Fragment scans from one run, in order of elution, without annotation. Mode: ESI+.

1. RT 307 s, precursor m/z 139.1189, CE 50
46.064:65 47.053:144 74.087:69 92.110:999

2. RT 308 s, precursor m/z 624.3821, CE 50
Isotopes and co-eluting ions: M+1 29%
70.065:999 102.975:447 107.897:386 124.043:409 195.113:818 254.160:856 282.896:348 425.819:410

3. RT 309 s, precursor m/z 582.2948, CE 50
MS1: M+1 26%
70.065:999 106.962:85 238.791:103 256.097:108

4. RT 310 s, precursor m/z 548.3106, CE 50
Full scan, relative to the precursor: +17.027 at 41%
70.065:136 98.477:71 116.070:76 140.406:72 148.678:61 183.293:67 228.397:315 228.428:999

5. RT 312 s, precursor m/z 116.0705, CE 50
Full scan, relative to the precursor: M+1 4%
70.065:999 116.071:200

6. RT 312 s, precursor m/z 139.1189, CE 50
44.049:41 47.053:124 74.087:141 92.110:999

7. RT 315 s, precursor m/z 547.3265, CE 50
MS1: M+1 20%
59.910:418 70.065:841 86.096:999 116.071:564 117.835:477 130.134:424 199.028:457 260.716:532 329.867:393

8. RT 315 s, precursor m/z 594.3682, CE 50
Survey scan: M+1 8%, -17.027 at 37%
70.065:438 84.080:741 91.055:974 92.058:519 120.081:620 167.846:437 259.145:999 260.147:898 276.172:872 277.174:536

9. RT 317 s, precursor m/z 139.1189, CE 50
47.053:126 74.087:165 92.110:999

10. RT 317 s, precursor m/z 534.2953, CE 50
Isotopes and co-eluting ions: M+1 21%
67.070:420 70.065:999 72.081:862 159.112:472 166.071:444 215.139:528

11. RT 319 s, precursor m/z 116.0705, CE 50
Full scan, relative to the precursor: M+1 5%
70.065:999 116.071:206

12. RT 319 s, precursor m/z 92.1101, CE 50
42.033:84 44.049:361 46.064:52 47.053:999 61.064:147 62.072:80 74.087:663 92.110:935

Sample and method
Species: Escherichia coli
Instrument: Thermo Orbitrap Exploris 240
Run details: strain: clinical isolate; material: culture supernatant; time: 2 h; dose: 4x MIC
Data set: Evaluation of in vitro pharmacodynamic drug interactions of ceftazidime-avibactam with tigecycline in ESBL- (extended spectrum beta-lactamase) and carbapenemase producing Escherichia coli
